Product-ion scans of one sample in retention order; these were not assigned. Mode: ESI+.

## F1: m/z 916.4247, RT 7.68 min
{"productMz": [177.089, 789.988, 377.194, 321.923, 105.032, 677.977, 565.958, 577.300, 319.931, 799.384, 431.949, 453.960, 545.963, 545.230, 247.932, 238.947, 255.153, 439.997, 111.044, 178.090, 304.921, 543.966], "int": [100, 66, 61, 44, 43, 33, 29, 28, 23, 20, 19, 17, 16, 16, 15, 14, 14, 14, 14, 14, 13, 13]}

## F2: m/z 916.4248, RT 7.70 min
{"productMz": [789.996, 677.980, 565.961, 453.951, 341.936, 105.034, 177.089, 321.930, 236.951, 431.950, 563.959, 175.985, 247.930, 317.937, 319.930, 201.111, 229.923, 259.950, 111.044, 299.904, 111.970, 167.944], "int": [100, 71, 69, 43, 42, 33, 33, 33, 31, 29, 27, 27, 24, 24, 24, 22, 22, 20, 19, 19, 18, 18]}

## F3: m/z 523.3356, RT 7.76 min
{"productMz": [521.210, 309.279, 521.343, 248.153, 333.283, 479.393, 123.044, 177.085, 461.286, 115.073, 245.937, 246.140, 310.277, 509.371, 275.208, 313.215, 521.281, 491.371], "int": [100, 37, 37, 33, 31, 28, 27, 26, 26, 24, 24, 24, 24, 24, 23, 23, 20, 16]}

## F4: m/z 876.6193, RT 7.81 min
{"productMz": [365.134, 221.135, 525.339, 859.638, 485.403, 499.392, 233.150, 874.560, 133.091, 378.881, 159.112, 175.141, 193.119, 265.156, 712.395, 129.066, 873.537, 217.074, 261.108, 262.115, 309.185, 257.239], "int": [100, 60, 60, 55, 53, 53, 51, 51, 49, 49, 47, 47, 47, 47, 47, 45, 45, 43, 43, 43, 43, 40]}

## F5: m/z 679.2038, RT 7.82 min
{"productMz": [365.132, 337.102, 366.137, 338.105, 367.139, 339.114, 677.457], "int": [100, 62, 17, 15, 6, 5, 4]}

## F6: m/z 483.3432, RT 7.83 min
{"productMz": [141.112, 239.144, 435.364, 239.231, 171.097, 189.116, 285.276, 227.125, 91.055, 436.372, 391.334, 452.316, 95.085, 355.398, 445.366, 481.299, 481.374, 133.102, 240.240, 103.052, 121.041, 201.169], "int": [100, 85, 81, 74, 69, 58, 51, 50, 42, 41, 38, 38, 37, 37, 35, 33, 32, 31, 29, 28, 28, 28]}

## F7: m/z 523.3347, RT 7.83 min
{"productMz": [521.345, 521.210, 229.136, 212.086, 210.115, 479.376, 462.145, 119.081, 117.091, 424.372, 215.096, 267.105, 325.181, 227.130, 246.140, 212.914, 225.088, 243.176, 384.228, 265.094, 313.243, 486.341], "int": [100, 48, 24, 23, 23, 23, 22, 20, 19, 19, 18, 18, 18, 17, 17, 16, 16, 16, 16, 15, 15, 15]}

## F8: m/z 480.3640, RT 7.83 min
{"productMz": [435.365, 239.148, 221.135, 189.109, 171.099, 141.113, 227.131, 125.096, 85.074, 111.117, 241.246, 249.128, 347.289, 95.086, 106.120, 203.165, 285.279, 211.148, 239.233, 437.361, 97.098, 101.095], "int": [100, 72, 71, 65, 45, 44, 39, 35, 33, 32, 29, 29, 29, 28, 28, 28, 28, 27, 27, 27, 25, 25]}

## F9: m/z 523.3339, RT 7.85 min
{"productMz": [521.212, 133.086, 365.145, 283.180, 509.409, 521.335, 247.098, 249.093, 327.185, 125.131, 285.873, 413.374, 193.119, 381.307, 521.163, 177.104, 479.379, 507.418, 337.092, 521.389], "int": [100, 34, 31, 23, 23, 20, 19, 18, 18, 17, 17, 17, 17, 17, 17, 16, 16, 15, 12, 12]}

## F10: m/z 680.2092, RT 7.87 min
{"productMz": [365.133, 337.102, 366.138, 338.105, 367.143], "int": [100, 51, 19, 12, 8]}

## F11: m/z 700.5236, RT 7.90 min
{"productMz": [683.532, 177.091, 163.072, 105.032, 684.532, 334.035, 459.278, 221.138, 265.159, 231.178, 346.204, 413.329, 165.047, 431.206, 175.133, 682.619, 117.087, 343.152, 356.062, 371.107, 243.207, 383.095], "int": [100, 88, 69, 51, 46, 40, 40, 38, 38, 35, 35, 35, 34, 34, 32, 32, 31, 31, 31, 31, 29, 29]}

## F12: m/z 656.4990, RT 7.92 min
{"productMz": [639.503, 640.508, 133.081, 653.428, 357.330, 176.013, 342.905, 371.042, 143.084, 313.313, 322.052, 350.256, 386.228, 109.098, 247.145, 415.251, 105.031, 294.714, 355.278, 411.351, 593.143, 339.087], "int": [100, 57, 46, 35, 28, 26, 24, 22, 21, 21, 21, 21, 21, 20, 20, 20, 19, 19, 19, 19, 19, 18]}

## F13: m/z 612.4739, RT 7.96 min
{"productMz": [595.474, 596.483, 133.086, 337.095, 371.230, 270.283, 352.279, 365.140, 177.088, 177.107, 327.207, 217.115, 357.357, 588.328, 240.141, 117.088, 260.932, 297.286, 267.156, 551.449, 135.117, 299.058], "int": [100, 65, 46, 42, 40, 38, 38, 36, 35, 32, 29, 27, 27, 27, 26, 25, 25, 25, 24, 24, 23, 23]}

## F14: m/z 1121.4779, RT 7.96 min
{"productMz": [745.335, 1118.581, 599.273, 105.030, 201.109, 800.380, 178.091, 177.089, 623.298, 255.161, 799.385, 999.486, 379.202, 399.180, 292.922, 377.190, 545.238, 600.326, 124.048, 207.118, 539.297, 838.625], "int": [100, 75, 68, 59, 59, 59, 56, 54, 50, 41, 40, 37, 35, 32, 31, 31, 31, 31, 29, 29, 29, 29]}

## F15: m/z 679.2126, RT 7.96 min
{"productMz": [365.134, 337.103, 366.136, 338.106, 367.138], "int": [100, 56, 36, 11, 7]}

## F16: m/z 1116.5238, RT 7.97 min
{"productMz": [177.089, 377.195, 339.164, 999.481, 745.337, 545.172, 599.284, 799.388, 255.154, 378.200, 600.276, 337.102, 1000.502, 123.044, 201.112, 732.681, 1038.833, 322.827, 402.217, 546.250, 654.201, 105.031], "int": [100, 72, 46, 46, 44, 38, 37, 37, 34, 34, 34, 32, 32, 31, 31, 31, 31, 29, 29, 29, 29, 28]}

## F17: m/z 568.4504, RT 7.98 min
{"productMz": [551.449, 552.453, 327.196, 177.114, 221.135, 133.083, 357.331, 549.354, 243.937, 265.159, 134.086, 225.262, 314.313, 509.978, 523.418, 537.001, 316.174, 241.206, 425.380, 135.103, 139.149, 242.845], "int": [100, 39, 20, 15, 12, 12, 12, 11, 11, 11, 10, 10, 10, 10, 10, 10, 9, 9, 9, 9, 9, 9]}

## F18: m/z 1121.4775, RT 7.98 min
{"productMz": [177.087, 1118.574, 105.029, 599.283, 545.234, 799.250, 800.386, 745.333, 260.996, 583.898, 236.927, 537.125, 1117.594, 353.149, 129.053, 377.191, 806.512, 184.071, 296.892, 323.198, 913.766, 1119.640], "int": [100, 85, 70, 66, 60, 53, 53, 51, 49, 47, 43, 43, 43, 42, 40, 40, 40, 38, 38, 38, 38, 38]}

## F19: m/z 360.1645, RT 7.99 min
{"productMz": [163.073, 105.031, 164.075, 106.035, 162.983], "int": [100, 31, 15, 10, 4]}

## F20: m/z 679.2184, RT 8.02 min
{"productMz": [365.134, 337.102, 366.137, 338.106, 367.134], "int": [100, 65, 30, 14, 5]}

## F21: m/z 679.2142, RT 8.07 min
{"productMz": [365.133, 337.102, 366.137, 338.105], "int": [100, 48, 21, 10]}

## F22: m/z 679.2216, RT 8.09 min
{"productMz": [365.134, 337.103, 366.137, 338.107], "int": [100, 40, 29, 8]}

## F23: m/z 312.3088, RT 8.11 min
{"productMz": [149.057, 105.033, 123.075, 170.084, 310.165, 181.017, 185.136, 217.159, 107.963, 223.130, 155.071, 233.062, 264.871, 310.130], "int": [100, 13, 11, 10, 10, 9, 9, 9, 9, 9, 8, 8, 8, 8]}

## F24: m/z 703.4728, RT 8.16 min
{"productMz": [365.133, 366.136, 133.087, 164.079, 163.070, 227.128], "int": [100, 11, 5, 5, 4, 4]}

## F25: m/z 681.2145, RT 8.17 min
{"productMz": [365.134, 337.102, 366.137, 338.105, 367.140], "int": [100, 57, 36, 16, 9]}

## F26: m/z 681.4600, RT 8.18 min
{"productMz": [365.134, 337.103, 366.136, 338.103, 367.139], "int": [100, 46, 28, 10, 5]}

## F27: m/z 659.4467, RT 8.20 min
{"productMz": [365.129, 337.099, 133.084, 467.369, 657.462, 102.067, 159.027, 598.161, 650.979, 656.402, 399.069, 491.128, 188.102, 258.983, 351.168, 366.133, 422.319, 209.074, 229.143, 257.239, 265.162, 309.245], "int": [100, 65, 58, 47, 46, 44, 42, 42, 42, 42, 40, 40, 39, 39, 39, 39, 39, 37, 37, 37, 37, 37]}

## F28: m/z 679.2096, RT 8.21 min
{"productMz": [365.133, 337.103, 366.137, 338.106, 367.139, 175.135], "int": [100, 64, 19, 12, 6, 4]}

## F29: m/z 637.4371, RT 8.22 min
{"productMz": [337.103, 635.440, 175.093, 133.082, 265.166, 634.464, 324.809, 102.065, 166.089, 295.688, 328.751, 520.398, 628.953, 144.074, 177.110, 219.115, 324.157, 366.130, 635.373, 293.211, 338.103, 469.362], "int": [100, 98, 90, 79, 79, 67, 56, 50, 50, 50, 50, 50, 50, 48, 48, 48, 48, 48, 48, 46, 46, 46]}

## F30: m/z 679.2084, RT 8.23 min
{"productMz": [365.134, 337.101, 366.136, 338.105], "int": [100, 53, 20, 12]}

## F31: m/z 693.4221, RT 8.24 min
{"productMz": [691.445, 227.123, 381.104, 399.221, 337.096, 211.091, 95.087, 355.271, 228.133, 281.230, 171.094, 193.078, 410.211, 350.204, 557.238, 154.811, 349.196, 108.089, 125.095, 262.089, 145.959, 335.385], "int": [100, 88, 84, 73, 61, 57, 55, 55, 53, 49, 47, 47, 47, 45, 45, 43, 43, 41, 41, 41, 39, 39]}

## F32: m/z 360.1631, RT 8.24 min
{"productMz": [163.074, 105.032, 164.077], "int": [100, 29, 14]}

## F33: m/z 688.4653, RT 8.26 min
{"productMz": [227.123, 415.230, 653.460, 397.220, 483.366, 484.371, 416.229, 125.095, 671.461, 398.221, 654.471, 245.139, 399.232, 228.131, 214.155, 686.507, 173.118, 171.105, 377.195, 115.107, 337.091, 155.113], "int": [100, 87, 84, 83, 41, 39, 25, 19, 19, 19, 17, 16, 15, 13, 12, 11, 10, 10, 10, 9, 9, 9]}

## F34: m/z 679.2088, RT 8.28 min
{"productMz": [365.134, 337.101, 366.136, 338.106], "int": [100, 57, 27, 7]}

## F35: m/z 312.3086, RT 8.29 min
{"productMz": [149.058, 105.032, 215.890, 120.011, 235.198, 274.218, 97.063, 211.169, 111.042, 267.005, 174.991, 250.036, 139.984, 310.137, 213.039, 303.094, 295.179], "int": [100, 37, 15, 14, 14, 14, 13, 13, 13, 13, 11, 11, 11, 11, 10, 10, 10]}

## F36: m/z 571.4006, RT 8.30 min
{"productMz": [562.914, 337.100, 563.414, 569.418, 365.133, 377.818, 133.081, 423.362, 144.074, 261.113, 297.345, 319.155, 564.405, 116.065, 124.077, 470.780, 539.990, 316.967, 359.748, 531.986, 540.490, 563.900], "int": [100, 57, 51, 37, 34, 29, 27, 25, 23, 23, 23, 23, 23, 22, 22, 22, 22, 21, 21, 21, 21, 21]}

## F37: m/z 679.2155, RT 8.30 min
{"productMz": [365.133, 337.102, 366.136, 367.142, 338.104], "int": [100, 54, 40, 9, 6]}

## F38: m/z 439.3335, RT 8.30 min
{"productMz": [119.087, 240.145, 189.164, 147.114, 149.093, 393.351, 115.052, 158.103, 191.141, 231.998, 133.102, 139.105, 243.212, 94.866, 95.083, 109.067, 121.102, 392.339, 109.101, 241.221, 421.355, 161.130], "int": [100, 60, 56, 52, 52, 52, 50, 50, 50, 50, 48, 48, 48, 46, 46, 46, 46, 46, 44, 44, 44, 42]}

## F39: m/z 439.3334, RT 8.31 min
{"productMz": [421.360, 149.095, 105.070, 143.081, 125.131, 187.151, 353.975, 111.115, 121.103, 123.080, 95.048, 200.066, 241.221, 135.117, 137.132, 185.101, 387.208, 436.374, 109.096, 129.985, 131.085, 133.095], "int": [100, 94, 59, 52, 48, 41, 40, 38, 38, 38, 37, 37, 37, 35, 35, 35, 35, 35, 33, 33, 33, 33]}

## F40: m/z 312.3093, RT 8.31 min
{"productMz": [149.058, 105.031, 205.048, 220.802, 294.247, 141.979, 225.043, 227.121, 293.180], "int": [100, 21, 17, 16, 16, 13, 13, 13, 13]}

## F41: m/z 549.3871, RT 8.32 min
{"productMz": [540.904, 541.401, 227.132, 543.378, 245.141, 543.871, 337.099, 414.766, 541.897, 341.306, 338.101, 124.081, 289.137, 393.248, 95.088, 415.268, 123.078, 303.247, 538.499, 546.427, 133.088, 209.077], "int": [100, 51, 50, 41, 32, 31, 28, 27, 23, 22, 21, 19, 18, 18, 17, 17, 16, 16, 16, 16, 16, 16]}

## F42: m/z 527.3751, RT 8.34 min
{"productMz": [521.368, 518.885, 519.893, 519.395, 524.362, 521.867, 243.145, 524.863, 512.386, 144.075, 227.123, 384.734, 395.230, 102.067, 157.102, 232.119, 478.912, 510.382, 342.305, 466.244, 466.278, 502.347], "int": [100, 74, 60, 50, 35, 26, 24, 24, 23, 21, 19, 19, 19, 18, 18, 18, 18, 18, 17, 17, 17, 17]}

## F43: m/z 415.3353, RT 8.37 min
{"productMz": [413.174, 157.102, 401.219, 105.029, 175.112, 95.087, 121.094, 347.208, 217.183, 361.001, 117.067, 229.157, 412.307, 397.335], "int": [100, 82, 79, 76, 73, 70, 67, 64, 61, 61, 58, 58, 58, 55]}

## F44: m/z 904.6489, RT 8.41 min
{"productMz": [365.127, 887.673, 337.098, 888.666, 189.114, 133.084, 385.361, 213.181, 341.261, 287.978, 469.340, 569.450, 727.153, 338.112, 559.719, 458.021, 666.755, 749.235, 781.609], "int": [100, 93, 90, 81, 66, 59, 59, 56, 56, 54, 54, 54, 51, 49, 49, 46, 46, 46, 46]}

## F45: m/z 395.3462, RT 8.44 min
{"productMz": [159.114, 247.238, 173.129, 145.098, 105.067, 119.084, 133.099, 287.270, 147.114, 195.120, 241.190, 275.268, 131.081, 228.182, 301.285, 329.325, 199.151, 111.113, 107.084, 146.102, 213.155, 255.208], "int": [100, 61, 60, 51, 47, 46, 43, 43, 42, 41, 40, 40, 39, 38, 38, 37, 36, 35, 31, 31, 31, 29]}

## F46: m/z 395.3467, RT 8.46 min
{"productMz": [145.100, 159.114, 241.194, 131.082, 105.068, 133.100, 117.067, 161.130, 213.160, 247.240, 107.084, 147.113, 199.146, 129.068, 255.208, 91.053, 128.063, 125.130, 187.147, 275.271, 377.319, 195.121], "int": [100, 90, 71, 64, 53, 51, 44, 40, 38, 37, 36, 36, 36, 35, 34, 34, 33, 32, 30, 29, 29, 29]}

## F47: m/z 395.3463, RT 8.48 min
{"productMz": [195.122, 255.206, 159.115, 177.093, 173.129, 133.099, 199.149, 145.100, 119.086, 187.147, 134.102, 337.107, 139.143, 109.098, 149.021, 378.345, 213.158, 157.097, 377.326, 95.088, 107.975, 151.144], "int": [100, 71, 68, 63, 60, 58, 52, 49, 45, 42, 39, 39, 38, 37, 35, 33, 32, 31, 29, 28, 27, 27]}

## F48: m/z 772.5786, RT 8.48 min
{"productMz": [755.587, 337.100, 756.581, 121.100, 226.953, 199.108, 338.106, 105.068, 117.087, 343.236, 387.368, 456.758, 457.208, 592.790, 643.132, 365.168, 404.924, 431.318, 450.837, 465.356, 490.273, 503.305], "int": [100, 73, 71, 46, 39, 37, 37, 36, 36, 36, 36, 36, 36, 36, 36, 34, 34, 34, 34, 34, 34, 34]}

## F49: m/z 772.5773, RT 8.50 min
{"productMz": [755.584, 365.136, 185.130, 305.174, 751.653, 755.233, 769.622, 430.909, 119.085, 199.144, 338.117, 385.367, 425.253, 137.058, 259.918, 341.346, 435.357, 466.231, 469.262, 574.481, 604.337, 177.112], "int": [100, 80, 58, 58, 56, 56, 53, 51, 49, 49, 49, 49, 49, 47, 47, 47, 47, 47, 47, 47, 47, 44]}

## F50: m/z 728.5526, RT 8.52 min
{"productMz": [337.100, 711.563, 712.556, 338.104, 227.126, 133.084, 365.130, 521.382, 132.985, 115.077, 117.091, 305.873, 716.667, 91.053, 239.212, 133.022, 203.066, 281.096, 386.797, 433.302, 459.279, 145.100], "int": [100, 72, 52, 33, 32, 30, 26, 19, 18, 17, 17, 17, 17, 17, 16, 15, 15, 15, 15, 15, 15, 15]}

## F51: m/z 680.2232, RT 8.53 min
{"productMz": [365.134, 337.102, 338.103, 366.139], "int": [100, 53, 17, 16]}

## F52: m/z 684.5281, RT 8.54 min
{"productMz": [667.534, 366.139, 668.534, 367.137, 415.248, 365.134, 338.106, 133.083, 265.166, 337.099, 669.526, 297.307, 339.111, 341.339, 302.115, 321.171, 337.193, 177.108, 217.083, 247.177, 301.207, 185.079], "int": [100, 45, 39, 35, 34, 32, 30, 29, 25, 25, 24, 23, 23, 22, 19, 17, 17, 16, 16, 16, 16, 15]}

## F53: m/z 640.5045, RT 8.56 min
{"productMz": [623.508, 624.509, 133.085, 341.336, 105.033, 109.063, 165.083, 255.161, 426.796, 239.150, 261.108, 107.048, 125.128, 260.913, 357.184, 384.922, 386.368, 429.386, 430.406, 325.203, 351.895, 141.109], "int": [100, 63, 40, 22, 19, 19, 19, 19, 19, 17, 16, 16, 16, 16, 16, 16, 16, 16, 16, 15, 15, 14]}

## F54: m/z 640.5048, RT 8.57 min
{"productMz": [623.506, 177.108, 624.509, 133.086, 327.198, 385.377, 221.141, 338.110, 177.141, 117.091, 161.117, 371.287, 253.290, 365.138, 419.329, 625.516, 151.110, 251.168, 265.195, 176.142, 182.897, 252.892], "int": [100, 27, 26, 24, 21, 21, 19, 18, 17, 16, 16, 16, 15, 15, 14, 14, 14, 14, 14, 13, 13, 13]}

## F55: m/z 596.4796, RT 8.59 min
{"productMz": [579.479, 580.479, 327.198, 177.105, 133.083, 239.153, 184.890, 221.134, 491.436, 581.484, 329.202, 341.337, 385.360, 134.083, 328.204, 389.205, 119.087, 158.964, 112.081, 138.131, 141.159, 135.100], "int": [100, 50, 31, 19, 13, 12, 12, 11, 10, 10, 10, 10, 10, 10, 10, 9, 9, 9, 8, 8, 8, 8]}

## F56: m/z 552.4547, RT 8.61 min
{"productMz": [535.456, 283.171, 536.459, 537.453, 177.108, 221.134, 491.420, 139.149, 471.971, 133.079, 253.279, 492.459, 223.094, 265.166, 519.464, 120.079, 129.071, 139.039, 285.171, 531.399, 107.968, 536.241], "int": [100, 43, 30, 18, 13, 13, 11, 9, 9, 8, 8, 8, 8, 8, 8, 7, 7, 7, 7, 7, 7, 7]}

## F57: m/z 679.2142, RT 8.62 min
{"productMz": [365.134, 337.102, 366.135, 338.105], "int": [100, 40, 28, 13]}

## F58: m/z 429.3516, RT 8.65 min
{"productMz": [427.357, 125.060, 415.146, 411.351, 255.921, 135.112, 159.118, 427.297, 217.162, 93.066, 123.115, 125.131, 130.076, 157.105, 156.095, 303.222, 95.085, 131.087, 144.091, 147.114, 201.178, 402.133], "int": [100, 93, 78, 69, 62, 60, 60, 58, 53, 51, 51, 51, 51, 51, 49, 49, 47, 47, 47, 47, 47, 47]}

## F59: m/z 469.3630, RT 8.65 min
{"productMz": [274.058, 239.154, 391.389, 467.537, 178.097, 249.929, 415.256, 466.347, 315.163, 451.362, 449.398], "int": [100, 92, 92, 92, 88, 88, 83, 83, 79, 62, 54]}

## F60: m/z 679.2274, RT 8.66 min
{"productMz": [365.134, 337.102, 366.137, 338.105, 367.142], "int": [100, 72, 30, 10, 8]}

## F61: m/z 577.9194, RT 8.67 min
{"productMz": [569.430, 568.930, 337.105, 261.108, 365.142, 301.218, 231.198, 173.153, 442.852, 115.071, 243.177, 415.333, 575.302, 571.910, 264.118, 561.419, 572.423, 175.955, 291.213, 463.356, 480.371, 493.541], "int": [100, 91, 84, 71, 63, 42, 39, 36, 28, 26, 26, 25, 25, 24, 23, 23, 23, 22, 22, 22, 22, 22]}

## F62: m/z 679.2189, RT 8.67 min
{"productMz": [365.134, 337.103, 366.137, 338.101, 677.461, 367.143], "int": [100, 56, 37, 12, 7, 4]}

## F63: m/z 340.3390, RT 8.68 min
{"productMz": [338.105, 163.074, 105.032, 107.965, 305.244, 338.177], "int": [100, 85, 44, 6, 6, 6]}

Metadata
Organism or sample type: Homo sapiens
Instrument: maXis
Material: skin swab
Project: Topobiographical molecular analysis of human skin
